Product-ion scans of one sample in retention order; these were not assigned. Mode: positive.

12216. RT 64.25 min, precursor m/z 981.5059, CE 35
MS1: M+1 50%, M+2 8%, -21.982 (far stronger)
347.162,30  365.222,8
431.263,15  443.128,6
461.231,43  505.080,9
523.167,100  657.613,5
731.593,5  847.543,7
903.528,6

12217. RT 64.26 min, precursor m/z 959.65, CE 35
405.323,5  423.330,28
441.327,48  581.432,17
599.265,100  617.010,36
635.148,4  797.293,25

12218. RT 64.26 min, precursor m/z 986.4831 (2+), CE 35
959.091,70  1013.421,94
1808.337,84  1868.289,19
1888.028,67  1906.714,20
1913.964,32  1919.063,28
1942.818,32  1953.886,29
1959.216,20  1962.128,51
1965.634,100  1966.432,76

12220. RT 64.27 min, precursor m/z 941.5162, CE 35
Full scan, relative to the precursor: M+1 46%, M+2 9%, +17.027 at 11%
439.505,28  581.557,38
599.262,100  617.535,16
733.925,62  922.440,36

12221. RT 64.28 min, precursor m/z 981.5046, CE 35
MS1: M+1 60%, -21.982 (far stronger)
347.135,24  365.220,5
431.262,26  443.279,7
461.294,26  505.189,5
523.255,100  541.277,6
657.477,6  847.576,4
905.523,4

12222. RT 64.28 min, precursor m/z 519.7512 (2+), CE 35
235.370,41  237.180,22
273.498,31  445.162,39
452.411,38  455.209,27
466.209,27  467.613,26
483.287,57  493.512,86
499.330,49  501.287,100
615.286,84  961.307,24

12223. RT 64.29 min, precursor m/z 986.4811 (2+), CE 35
1737.443,33  1847.050,12
1858.869,100  1871.625,12
1877.104,20  1917.760,11
1943.195,11  1944.999,27
1948.503,25  1950.760,16
1953.830,19  1968.162,28
1968.968,50  1970.582,40

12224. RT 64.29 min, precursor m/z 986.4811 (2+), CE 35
1013.746,13  1838.041,22
1871.560,13  1893.610,14
1900.691,14  1937.716,54
1942.487,100  1949.747,13
1953.602,13  1956.570,32
1960.759,24  1964.778,52
1965.459,27  1968.692,13

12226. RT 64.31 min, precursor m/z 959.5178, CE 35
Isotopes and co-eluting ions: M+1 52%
405.374,8  423.440,39
441.288,42  581.375,26
599.364,100  616.998,37
635.156,12  797.283,27

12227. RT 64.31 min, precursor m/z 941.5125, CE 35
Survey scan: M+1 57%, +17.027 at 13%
302.730,22  423.345,100
441.314,27  573.691,26
581.354,48  608.384,75
904.433,41

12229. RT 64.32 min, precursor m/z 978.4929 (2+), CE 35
499.414,43  749.334,47
816.373,33  817.643,21
891.404,80  892.649,30
897.470,49  997.566,100
998.405,25  1805.109,22
1874.127,56  1913.626,20
1918.421,30  1954.218,25

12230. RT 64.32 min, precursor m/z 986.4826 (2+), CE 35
959.189,16  1013.217,14
1837.075,19  1886.536,42
1897.044,35  1901.253,15
1906.974,47  1908.612,14
1914.575,22  1927.846,12
1939.363,32  1944.342,47
1946.165,100  1948.221,29

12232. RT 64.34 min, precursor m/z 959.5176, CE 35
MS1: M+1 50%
315.266,5  325.036,4
365.238,4  405.134,4
423.346,31  441.384,25
581.456,16  599.278,100
616.734,13  617.403,16
634.768,5  797.264,35

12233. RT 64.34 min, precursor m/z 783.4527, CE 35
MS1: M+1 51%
220.033,30  257.064,43
280.063,15  457.320,100
499.775,26  541.264,9
612.972,18  614.941,32
693.154,50  732.024,35
765.355,24

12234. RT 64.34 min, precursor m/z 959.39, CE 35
382.993,4  405.274,9
423.292,7  441.355,60
501.419,5  563.519,5
581.564,41  599.405,100
616.977,20  634.976,8
797.233,22  920.112,7

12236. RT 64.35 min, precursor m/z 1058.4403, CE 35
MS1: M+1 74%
368.795,22  395.888,20
587.131,25  927.616,90
945.320,13  966.767,100

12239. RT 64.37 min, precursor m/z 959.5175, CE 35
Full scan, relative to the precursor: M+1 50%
321.111,8  423.511,38
425.495,20  441.518,58
442.484,34  599.540,100
600.395,13  601.176,36
617.915,51  618.995,27
636.636,28  688.591,41
798.541,23  901.860,18

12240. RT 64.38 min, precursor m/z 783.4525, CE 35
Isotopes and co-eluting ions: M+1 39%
372.375,13  425.321,7
439.385,12  444.357,47
457.297,75  484.493,100
512.192,26  541.314,17
606.893,44  751.736,54
765.247,45

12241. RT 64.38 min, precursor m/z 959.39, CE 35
321.128,10  367.304,5
405.401,11  423.297,36
441.255,32  510.800,11
599.360,100  617.299,35
635.222,13  797.507,25
942.840,11

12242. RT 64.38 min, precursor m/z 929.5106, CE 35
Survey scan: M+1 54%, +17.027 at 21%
296.737,14  651.635,12
814.783,100  840.294,39

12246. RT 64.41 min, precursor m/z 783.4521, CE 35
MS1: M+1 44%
247.975,86  421.310,47
521.506,16  566.944,14
597.610,57  601.477,100
621.271,34  633.453,97
651.086,38

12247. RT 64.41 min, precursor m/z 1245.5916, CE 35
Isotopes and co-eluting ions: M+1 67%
472.965,13  589.532,23
1015.751,100  1127.633,69

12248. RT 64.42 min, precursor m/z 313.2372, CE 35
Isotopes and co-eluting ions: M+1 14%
183.015,12  185.065,9
203.018,19  277.241,25
295.125,100

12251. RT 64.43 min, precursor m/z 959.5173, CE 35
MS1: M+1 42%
423.996,28  441.245,69
442.206,26  582.472,48
599.307,73  600.409,98
601.510,100  616.912,30
618.401,38  635.870,31
797.732,32  798.436,59
799.182,43  860.421,23

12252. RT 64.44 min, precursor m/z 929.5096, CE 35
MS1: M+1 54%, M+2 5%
437.827,19  464.760,46
572.885,9  767.544,34
884.945,100  911.666,63
913.510,7

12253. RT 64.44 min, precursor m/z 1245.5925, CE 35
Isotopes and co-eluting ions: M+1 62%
691.465,100  989.066,84
1135.130,75

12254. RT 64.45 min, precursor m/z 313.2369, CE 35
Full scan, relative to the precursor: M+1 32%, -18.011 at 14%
165.031,9  183.037,18
185.174,15  203.015,35
209.151,9  243.062,11
277.332,44  295.154,100

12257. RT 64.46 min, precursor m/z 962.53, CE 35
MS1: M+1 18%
340.745,61  424.681,20
425.782,60  471.303,46
486.703,24  502.340,100
582.459,21  600.588,66
601.516,21  617.823,33
618.553,49  656.350,19
695.276,34  902.743,44

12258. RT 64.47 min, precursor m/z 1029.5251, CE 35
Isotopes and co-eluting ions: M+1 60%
350.406,16  755.749,11
904.490,76  982.285,100

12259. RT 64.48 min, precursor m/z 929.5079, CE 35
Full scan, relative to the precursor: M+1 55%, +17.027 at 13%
391.808,100  645.372,86
762.520,21  854.767,23

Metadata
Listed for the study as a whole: food metagenome, blank sample
Acquired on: LTQ-FT (Thermo Fisher Scientific)
Run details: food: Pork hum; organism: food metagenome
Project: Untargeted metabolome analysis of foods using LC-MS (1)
